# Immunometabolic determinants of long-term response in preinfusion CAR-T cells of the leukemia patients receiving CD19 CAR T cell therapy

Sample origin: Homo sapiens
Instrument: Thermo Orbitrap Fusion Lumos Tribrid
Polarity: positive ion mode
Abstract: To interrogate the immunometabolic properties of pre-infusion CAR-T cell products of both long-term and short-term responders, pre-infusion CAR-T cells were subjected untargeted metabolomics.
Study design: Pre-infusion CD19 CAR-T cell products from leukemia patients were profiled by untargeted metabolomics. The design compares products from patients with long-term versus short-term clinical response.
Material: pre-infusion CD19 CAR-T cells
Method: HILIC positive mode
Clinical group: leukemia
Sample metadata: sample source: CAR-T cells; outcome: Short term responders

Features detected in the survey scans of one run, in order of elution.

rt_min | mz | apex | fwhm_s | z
0.90 | 125.0822 | 1.8e5 | 4 | -
0.90 | 149.1325 | 1.7e5 | 5 | -
0.90 | 284.2949 | 1.7e5 | 6 | -
0.90 | 200.2010 | 1.6e5 | 5 | -
0.90 | 408.3687 | 1.5e5 | 4 | -
0.90 | 312.3261 | 1.4e5 | 6 | -
0.90 | 294.2064 | 1.2e5 | 4 | -
0.90 | 413.1967 | 1.2e5 | 4 | -
0.90 | 691.4598 | 1.2e5 | 3 | -
0.90 | 269.2113 | 1.2e5 | 6 | -
0.91 | 282.2791 | 3.5e5 | 3 | -
0.91 | 259.1692 | 3.1e5 | 5 | -
0.91 | 380.3522 | 2.9e5 | 3 | -
0.91 | 410.3742 | 2.6e5 | 2 | -
0.91 | 225.1485 | 2.6e5 | 9 | -
0.91 | 607.4571 | 2.6e5 | 3 | -
0.91 | 337.3108 | 2.4e5 | 4 | -
0.91 | 131.0855 | 1.9e5 | 4 | -
0.91 | 469.3889 | 1.9e5 | 2 | -
0.91 | 240.2325 | 1.7e5 | 4 | -
0.91 | 170.1539 | 1.6e5 | 9 | -
0.91 | 255.1592 | 1.3e5 | 7 | -
0.91 | 195.1017 | 1.3e5 | 3 | -
0.91 | 412.3420 | 1.3e5 | 6 | -
0.91 | 302.1963 | 1.2e5 | 8 | -
0.91 | 297.1698 | 1.2e5 | 6 | -
0.92 | 395.3630 | 8.2e5 | 2 | 1
0.92 | 212.2009 | 5.2e5 | 5 | -
0.92 | 394.3526 | 3.6e5 | 4 | -
0.92 | 256.2637 | 2.3e5 | 8 | -
0.92 | 355.3199 | 2.2e5 | 3 | -
0.92 | 192.1384 | 1.8e5 | 2 | -
0.92 | 197.1171 | 1.6e5 | 9 | -
0.93 | 528.2746 | 6.2e5 | 4 | 1
0.93 | 274.0840 | 5.8e5 | 4 | -
0.93 | 509.2801 | 3.9e5 | 3 | -
0.93 | 364.3574 | 3.3e5 | 3 | -
0.93 | 307.2997 | 3.2e5 | 4 | -
0.93 | 317.2841 | 2.7e5 | 5 | -
0.93 | 159.0805 | 2.5e5 | 4 | -
0.93 | 380.3373 | 2.1e5 | 3 | -
0.93 | 377.3256 | 2.0e5 | 4 | -
0.93 | 153.1134 | 1.7e5 | 6 | -
0.93 | 363.3108 | 1.5e5 | 2 | -
0.93 | 251.2007 | 1.5e5 | 9 | -
0.93 | 270.2426 | 1.2e5 | 6 | -
0.93 | 148.1121 | 1.2e5 | 4 | -
0.94 | 341.3049 | 9.5e5 | 3 | -
0.94 | 257.0574 | 8.5e5 | 5 | -
0.94 | 359.3156 | 8.1e5 | 3 | -
0.94 | 628.1836 | 5.5e5 | 3 | -
0.94 | 438.3788 | 5.4e5 | 3 | 1
0.94 | 211.1692 | 5.1e5 | 7 | -
0.94 | 481.2487 | 4.5e5 | 4 | -
0.94 | 193.1587 | 4.3e5 | 8 | -
0.94 | 81.0698 | 3.8e5 | 8 | -
0.94 | 348.3108 | 3.1e5 | 5 | -
0.94 | 165.0910 | 2.2e5 | 10 | -
0.94 | 141.0909 | 2.2e5 | 11 | -
0.94 | 179.1431 | 1.4e5 | 6 | -
0.94 | 253.1797 | 1.3e5 | 7 | -
0.95 | 214.1801 | 1.2e6 | 5 | -
0.95 | 95.0855 | 9.5e5 | 9 | -
0.95 | 334.3106 | 8.6e5 | 5 | -
0.95 | 326.3055 | 7.8e5 | 4 | -
0.95 | 140.0818 | 6.1e5 | 3 | -
0.95 | 247.0940 | 5.8e5 | 9 | -
0.95 | 109.1011 | 5.7e5 | 9 | -
0.95 | 417.3363 | 4.8e5 | 4 | -
0.95 | 383.3158 | 4.6e5 | 3 | -
0.95 | 175.1481 | 4.6e5 | 8 | -
0.95 | 283.1668 | 4.1e5 | 4 | -
0.95 | 121.1012 | 4.0e5 | 11 | -
0.95 | 410.3477 | 3.9e5 | 2 | -
0.95 | 301.2891 | 3.6e5 | 2 | -
0.95 | 424.3634 | 3.1e5 | 5 | -
0.95 | 376.3057 | 2.6e5 | 3 | -
0.95 | 210.1852 | 2.6e5 | 7 | -
0.95 | 399.3254 | 2.6e5 | 5 | -
0.95 | 376.3418 | 2.4e5 | 3 | -
0.95 | 328.3211 | 2.4e5 | 4 | -
0.95 | 298.2742 | 2.2e5 | 4 | -
0.95 | 254.2479 | 2.1e5 | 5 | -
0.95 | 307.2634 | 2.0e5 | 4 | -
0.95 | 197.1537 | 1.8e5 | 7 | -
0.95 | 366.3215 | 1.2e5 | 2 | -
0.96 | 395.2767 | 8.9e5 | 4 | -
0.96 | 500.2433 | 8.7e5 | 4 | 1
0.96 | 348.2897 | 8.0e5 | 5 | -
0.96 | 253.2526 | 7.6e5 | 2 | -
0.96 | 281.2475 | 7.3e5 | 3 | -
0.96 | 482.4049 | 5.7e5 | 3 | -
0.96 | 353.2686 | 5.3e5 | 3 | -
0.96 | 263.2368 | 5.1e5 | 2 | -
0.96 | 396.3319 | 4.8e5 | 3 | -
0.96 | 296.2585 | 4.6e5 | 4 | -
0.96 | 420.3320 | 4.3e5 | 4 | -
0.96 | 225.1961 | 4.1e5 | 5 | -
0.96 | 272.2220 | 3.5e5 | 5 | -
0.96 | 502.3744 | 3.2e5 | 2 | -
0.96 | 101.0345 | 2.9e5 | 4 | -
0.96 | 300.2898 | 2.6e5 | 2 | -
0.96 | 211.1329 | 2.4e5 | 9 | -
0.96 | 400.3057 | 2.2e5 | 7 | -
0.96 | 204.1240 | 2.1e5 | 8 | -
0.96 | 239.1280 | 2.0e5 | 5 | -
0.96 | 209.1171 | 2.0e5 | 8 | -
0.96 | 396.3471 | 1.9e5 | 9 | -
0.96 | 93.0698 | 1.9e5 | 7 | -
0.96 | 341.1956 | 1.7e5 | 4 | -
0.96 | 340.2844 | 1.6e5 | 5 | -
0.96 | 237.1488 | 1.6e5 | 8 | -
0.96 | 147.1168 | 1.6e5 | 5 | -
0.96 | 159.1164 | 1.3e5 | 9 | -
0.97 | 384.3109 | 6.3e5 | 4 | -
0.97 | 366.3002 | 5.7e5 | 5 | -
0.97 | 109.0648 | 2.9e5 | 10 | -
0.97 | 468.3892 | 2.6e5 | 3 | -
0.97 | 193.1223 | 2.3e5 | 9 | -
0.97 | 271.1540 | 2.1e5 | 8 | -
0.97 | 139.1117 | 2.0e5 | 9 | -
0.97 | 184.1697 | 1.7e5 | 6 | -
0.97 | 316.1756 | 1.3e5 | 8 | -
0.98 | 133.0646 | 5.8e5 | 5 | -
0.98 | 194.9973 | 5.5e5 | 4 | -
0.98 | 362.2902 | 5.3e5 | 3 | -
0.98 | 104.0620 | 4.6e5 | 3 | -
0.98 | 345.2634 | 4.1e5 | 3 | -
0.98 | 274.1650 | 4.1e5 | 4 | -
0.98 | 137.0959 | 3.8e5 | 10 | -
0.98 | 115.0541 | 3.7e5 | 3 | -
0.98 | 256.2271 | 3.3e5 | 6 | -
0.98 | 318.1914 | 2.7e5 | 7 | -
0.98 | 454.3731 | 2.6e5 | 2 | -
0.98 | 464.3578 | 2.6e5 | 3 | -
0.98 | 258.2064 | 2.6e5 | 5 | -
0.98 | 133.1011 | 2.5e5 | 4 | -
0.98 | 348.2016 | 2.4e5 | 8 | -
0.98 | 136.1120 | 2.4e5 | 59 | -
0.98 | 113.0596 | 2.3e5 | 12 | -
0.98 | 161.0960 | 2.2e5 | 9 | -
0.98 | 283.1540 | 2.0e5 | 9 | -
0.98 | 164.1069 | 1.8e5 | 5 | -
0.98 | 260.1494 | 1.7e5 | 4 | -
0.98 | 151.0754 | 1.6e5 | 5 | -
0.98 | 145.1011 | 1.5e5 | 4 | -
0.99 | 368.3159 | 1.2e6 | 7 | 1
0.99 | 460.2692 | 1.2e6 | 3 | -
0.99 | 350.3054 | 1.1e6 | 6 | 1
0.99 | 103.0753 | 9.2e5 | 3 | -
0.99 | 514.2797 | 8.5e5 | 2 | -
0.99 | 446.2534 | 8.2e5 | 4 | -
0.99 | 80.0494 | 7.0e5 | 60 | -
0.99 | 369.2634 | 6.4e5 | 3 | -
0.99 | 103.0542 | 5.6e5 | 2 | -
0.99 | 453.1671 | 5.1e5 | 3 | -
0.99 | 106.0651 | 4.6e5 | 4 | -
0.99 | 169.0859 | 4.4e5 | 9 | -
0.99 | 111.0804 | 4.3e5 | 10 | -
0.99 | 117.0698 | 4.2e5 | 3 | -
0.99 | 546.4001 | 4.1e5 | 2 | -
0.99 | 440.3581 | 4.0e5 | 2 | -
0.99 | 103.8020 | 4.0e5 | 3 | -
0.99 | 526.4314 | 4.0e5 | 3 | -
0.99 | 279.1227 | 3.7e5 | 3 | -
0.99 | 254.2115 | 3.5e5 | 3 | -
0.99 | 167.9864 | 3.1e5 | 4 | -
0.99 | 132.0807 | 3.1e5 | 3 | -
0.99 | 333.2793 | 3.0e5 | 4 | -
0.99 | 111.0440 | 3.0e5 | 4 | -
0.99 | 147.0652 | 2.9e5 | 2 | -
0.99 | 320.2073 | 2.5e5 | 2 | -
0.99 | 101.0597 | 2.3e5 | 5 | -
0.99 | 181.1224 | 2.2e5 | 11 | -
0.99 | 277.1072 | 2.1e5 | 3 | -
0.99 | 151.1118 | 1.9e5 | 10 | -
0.99 | 219.1378 | 1.8e5 | 7 | -
0.99 | 127.0390 | 1.8e5 | 3 | -
0.99 | 272.1493 | 1.8e5 | 4 | -
0.99 | 79.0416 | 1.6e5 | 9 | -
0.99 | 266.1057 | 1.3e5 | 5 | -
0.99 | 380.2278 | 1.3e5 | 4 | -
1.00 | 267.1228 | 1.1e6 | 2 | -
1.00 | 445.2330 | 8.9e5 | 2 | 1
1.00 | 202.1084 | 7.4e5 | 9 | -
1.00 | 121.0648 | 6.3e5 | 2 | -
1.00 | 280.2635 | 3.9e5 | 5 | -
1.00 | 295.2269 | 3.2e5 | 4 | -
1.00 | 166.0861 | 2.6e5 | 6 | -
1.00 | 392.2281 | 2.5e5 | 7 | -
1.00 | 376.2328 | 2.4e5 | 5 | -
1.00 | 332.2067 | 1.9e5 | 5 | -
1.00 | 195.1017 | 1.7e5 | 5 | -
1.01 | 171.1491 | 9.4e5 | 3 | -
1.01 | 97.0647 | 8.0e5 | 10 | -
1.01 | 385.2737 | 6.3e5 | 2 | -
1.01 | 297.1333 | 5.4e5 | 4 | -
1.01 | 207.1589 | 3.5e5 | 3 | -
1.01 | 99.0440 | 3.5e5 | 11 | -
1.01 | 386.3265 | 3.2e5 | 4 | -
1.01 | 279.2318 | 3.2e5 | 7 | -
1.01 | 498.3996 | 3.1e5 | 3 | -
1.01 | 179.1067 | 2.5e5 | 13 | -
1.01 | 155.1067 | 2.5e5 | 9 | -
1.01 | 83.0491 | 2.4e5 | 9 | -
1.01 | 200.1644 | 2.4e5 | 9 | -
1.01 | 267.1591 | 2.3e5 | 13 | -
1.01 | 269.1384 | 2.0e5 | 9 | -
1.01 | 268.1038 | 1.9e5 | 4 | -
1.01 | 241.1435 | 1.8e5 | 8 | -
1.02 | 339.2894 | 1.1e6 | 3 | -
1.02 | 445.2464 | 9.1e5 | 2 | -
1.02 | 415.3416 | 7.0e5 | 2 | -
1.02 | 422.3477 | 6.9e5 | 2 | -
1.02 | 212.1644 | 5.8e5 | 5 | -
1.02 | 450.3788 | 4.5e5 | 2 | -
1.02 | 290.1599 | 4.4e5 | 5 | -
1.02 | 371.2793 | 4.2e5 | 7 | -
1.02 | 336.2018 | 3.9e5 | 7 | -
1.02 | 363.2902 | 3.7e5 | 4 | -
1.02 | 183.1016 | 3.4e5 | 9 | -
1.02 | 337.2740 | 2.9e5 | 3 | -
1.02 | 225.1122 | 2.4e5 | 10 | -
1.03 | 746.6051 | 1.2e6 | 3 | 1
1.03 | 770.6035 | 1.2e6 | 2 | 1
1.03 | 84.5090 | 1.1e6 | 2 | -
1.03 | 774.5988 | 1.1e6 | 2 | 1
1.03 | 678.5065 | 1.1e6 | 2 | 1
1.03 | 744.5527 | 1.0e6 | 2 | 1
1.03 | 158.9723 | 9.2e5 | 2 | -
1.03 | 360.3624 | 9.0e5 | 3 | -
1.03 | 718.5370 | 8.9e5 | 2 | 1
1.03 | 577.5189 | 8.8e5 | 2 | 1
1.03 | 748.5276 | 8.3e5 | 2 | -
1.03 | 796.5832 | 8.0e5 | 2 | 1
1.03 | 622.4802 | 7.9e5 | 2 | -
1.03 | 716.5580 | 7.9e5 | 2 | 1
1.03 | 742.5746 | 7.9e5 | 3 | 1
1.03 | 690.5423 | 7.8e5 | 2 | 1
1.03 | 776.5778 | 7.8e5 | 2 | 1
1.03 | 754.5371 | 7.7e5 | 2 | 1
1.03 | 768.5513 | 7.2e5 | 3 | 1
1.03 | 770.5666 | 7.1e5 | 2 | 1
1.03 | 84.2851 | 7.0e5 | 2 | -
1.03 | 766.5356 | 6.9e5 | 3 | 1
1.03 | 200.9967 | 6.8e5 | 3 | -
1.03 | 798.5982 | 6.7e5 | 2 | 1
1.03 | 87.3996 | 5.9e5 | 2 | -
1.03 | 84.5106 | 5.8e5 | 2 | -
1.03 | 75.0437 | 5.0e5 | 2 | -
1.03 | 87.1757 | 5.0e5 | 2 | -
1.03 | 720.5524 | 4.9e5 | 3 | 1
1.03 | 692.5575 | 4.7e5 | 2 | -
1.03 | 752.5564 | 4.6e5 | 2 | -
1.03 | 84.6205 | 4.5e5 | 2 | -
1.03 | 550.6287 | 4.3e5 | 2 | -
1.03 | 692.5224 | 4.3e5 | 2 | -
1.03 | 81.3945 | 4.2e5 | 2 | -
1.03 | 84.2867 | 4.1e5 | 2 | -
1.03 | 664.5271 | 4.0e5 | 3 | -
1.03 | 788.5428 | 3.9e5 | 2 | -
1.03 | 230.1750 | 3.7e5 | 7 | -
1.03 | 87.1774 | 3.0e5 | 2 | -
1.03 | 87.5112 | 3.0e5 | 2 | -
1.03 | 792.5527 | 2.9e5 | 2 | -
1.03 | 794.5675 | 2.9e5 | 3 | -
1.03 | 714.5423 | 2.9e5 | 2 | -
1.03 | 89.8424 | 2.9e5 | 2 | -
1.03 | 601.5191 | 2.7e5 | 3 | -
1.03 | 716.5225 | 2.6e5 | 3 | -
1.03 | 86.9518 | 2.5e5 | 2 | -
1.03 | 87.2873 | 2.3e5 | 2 | -
1.03 | 361.2737 | 2.3e5 | 3 | -
1.03 | 157.9745 | 2.3e5 | 3 | -
1.03 | 81.3959 | 2.1e5 | 3 | -
1.04 | 678.4708 | 1.1e6 | 3 | 1
1.04 | 342.3366 | 1.0e6 | 3 | -
1.04 | 196.0038 | 7.2e5 | 3 | -
1.04 | 790.5720 | 5.8e5 | 2 | 1
1.04 | 676.4542 | 5.7e5 | 3 | -
1.04 | 690.4700 | 5.1e5 | 3 | -
1.04 | 742.5370 | 4.8e5 | 3 | -
1.04 | 664.4550 | 4.6e5 | 6 | -
1.04 | 740.5209 | 3.3e5 | 3 | -
1.04 | 476.3064 | 3.0e5 | 5 | -
1.04 | 520.3329 | 2.6e5 | 3 | -
1.04 | 432.2801 | 2.4e5 | 6 | -
1.06 | 636.4232 | 1.0e6 | 3 | 1
1.06 | 622.4074 | 5.8e5 | 5 | -
1.06 | 290.2688 | 4.4e5 | 3 | -
1.06 | 146.1539 | 3.4e5 | 3 | -
1.06 | 262.1914 | 2.9e5 | 3 | -
1.06 | 242.2842 | 2.6e5 | 3 | -
1.07 | 184.2059 | 7.3e5 | 5 | -
1.07 | 594.3765 | 5.4e5 | 11 | -
1.07 | 689.5585 | 5.2e5 | 9 | -
1.07 | 388.2542 | 3.9e5 | 6 | -
1.07 | 427.3028 | 3.9e5 | 4 | -
1.07 | 100.1119 | 3.6e5 | 3 | -
1.07 | 608.3901 | 3.6e5 | 7 | -
1.07 | 86.0964 | 2.7e5 | 6 | -
1.07 | 638.4388 | 2.6e5 | 4 | -
1.07 | 103.0865 | 2.0e5 | 3 | -
1.07 | 125.0708 | 1.9e5 | 2 | -
1.08 | 147.1128 | 1.1e6 | 8 | -
1.09 | 182.1653 | 5.3e5 | 12 | -
1.09 | 197.1283 | 4.1e5 | 11 | -
1.09 | 283.1751 | 2.8e5 | 4 | -
1.10 | 488.3009 | 9.0e5 | 6 | 1
1.10 | 156.1131 | 7.6e5 | 26 | -
1.10 | 200.2009 | 6.2e5 | 9 | -
1.10 | 87.0916 | 5.9e5 | 30 | -
1.10 | 428.3733 | 5.4e5 | 4 | -
1.10 | 426.3579 | 4.1e5 | 8 | -
1.10 | 392.2459 | 3.6e5 | 9 | -
1.10 | 101.1072 | 3.4e5 | 10 | -
1.10 | 344.2279 | 3.4e5 | 7 | -
1.11 | 111.0552 | 4.8e5 | 28 | -
1.11 | 330.3367 | 2.8e5 | 4 | -
1.12 | 536.1654 | 8.3e5 | 15 | 1
1.12 | 143.1178 | 5.6e5 | 7 | -
1.12 | 236.1757 | 4.5e5 | 4 | -
1.12 | 177.1386 | 4.4e5 | 10 | -
1.12 | 92.0369 | 4.2e5 | 11 | -
1.12 | 126.1106 | 4.0e5 | 8 | -
1.12 | 228.2324 | 3.3e5 | 4 | -
1.12 | 172.1331 | 2.6e5 | 13 | -
1.13 | 228.0197 | 9.5e5 | 10 | -
1.13 | 181.0260 | 5.9e5 | 11 | -
1.13 | 443.2327 | 5.2e5 | 12 | -
1.13 | 87.0440 | 2.7e5 | 14 | -
1.13 | 329.0054 | 2.1e5 | 7 | -
1.14 | 194.9973 | 9.4e5 | 11 | -
1.14 | 131.1178 | 7.8e5 | 13 | -
1.14 | 239.1490 | 5.5e5 | 8 | -
1.14 | 268.1041 | 4.7e5 | 14 | -
1.14 | 167.9863 | 4.7e5 | 10 | -
1.14 | 201.0695 | 4.5e5 | 6 | -
1.14 | 202.0844 | 3.4e5 | 7 | -
1.14 | 117.0658 | 3.1e5 | 8 | -
1.14 | 187.1078 | 3.1e5 | 15 | -
1.14 | 300.2018 | 2.9e5 | 12 | -
1.14 | 137.0709 | 2.5e5 | 9 | -
1.15 | 202.0864 | 1.1e6 | 8 | -
1.15 | 165.9909 | 9.6e5 | 13 | -
1.15 | 209.0129 | 7.9e5 | 8 | -
1.15 | 218.2114 | 5.7e5 | 7 | -
1.15 | 202.0887 | 5.2e5 | 7 | -
1.15 | 209.1383 | 5.2e5 | 8 | -
1.15 | 302.3056 | 4.9e5 | 7 | -
1.15 | 397.9629 | 4.3e5 | 13 | -
1.15 | 104.0705 | 4.2e5 | 12 | -
1.15 | 141.0658 | 3.6e5 | 12 | -
1.15 | 131.0814 | 3.4e5 | 11 | -
1.15 | 230.2481 | 3.1e5 | 11 | -
1.15 | 201.1234 | 2.8e5 | 9 | -
1.15 | 129.0658 | 2.6e5 | 17 | -
1.16 | 152.0473 | 8.1e5 | 9 | -
1.16 | 178.9863 | 4.7e5 | 10 | -
1.16 | 96.0443 | 4.0e5 | 14 | -
1.16 | 165.9827 | 3.7e5 | 8 | -
1.16 | 182.0813 | 3.6e5 | 11 | -
1.16 | 183.1016 | 3.2e5 | 5 | -
1.16 | 735.5718 | 3.0e5 | 5 | -
1.16 | 103.0866 | 2.8e5 | 9 | -
1.16 | 186.9930 | 2.6e5 | 11 | -
1.17 | 118.0862 | 1.1e6 | 12 | -
1.17 | 290.1056 | 4.4e5 | 10 | -
1.17 | 312.1556 | 3.9e5 | 10 | -
1.17 | 154.0863 | 3.9e5 | 6 | -
1.17 | 226.1076 | 3.8e5 | 13 | -
1.17 | 83.0491 | 3.6e5 | 6 | -
1.17 | 139.0753 | 3.1e5 | 4 | -
1.17 | 538.1634 | 3.0e5 | 7 | -
1.17 | 780.5524 | 3.0e5 | 3 | -
1.17 | 290.1599 | 2.9e5 | 24 | -
1.17 | 165.1385 | 2.8e5 | 5 | -
1.17 | 508.3764 | 2.7e5 | 4 | -
1.17 | 294.1004 | 2.5e5 | 5 | -
1.17 | 302.1054 | 2.3e5 | 6 | -
1.17 | 195.1378 | 2.3e5 | 8 | -
1.17 | 180.1020 | 2.0e5 | 73 | -
1.17 | 270.1453 | 2.0e5 | 22 | -
1.18 | 129.1022 | 1.1e6 | 13 | -
1.18 | 247.0939 | 6.8e5 | 19 | -
1.18 | 400.3422 | 5.4e5 | 10 | -
1.18 | 141.1022 | 3.0e5 | 6 | -
1.18 | 154.0445 | 2.5e5 | 6 | -
1.18 | 480.3453 | 2.3e5 | 3 | -
1.18 | 415.1535 | 2.2e5 | 6 | -
1.18 | 196.1445 | 1.7e5 | 7 | -
1.18 | 262.1916 | 1.5e5 | 6 | -
1.19 | 580.3609 | 5.6e5 | 10 | -
1.19 | 338.1453 | 4.1e5 | 5 | -
1.19 | 152.1069 | 3.6e5 | 2 | -
1.19 | 201.0698 | 3.4e5 | 3 | -
1.19 | 663.4537 | 3.3e5 | 9 | -
1.19 | 388.2542 | 2.9e5 | 4 | -
1.19 | 128.0706 | 2.7e5 | 9 | -
1.19 | 272.0948 | 2.6e5 | 4 | -
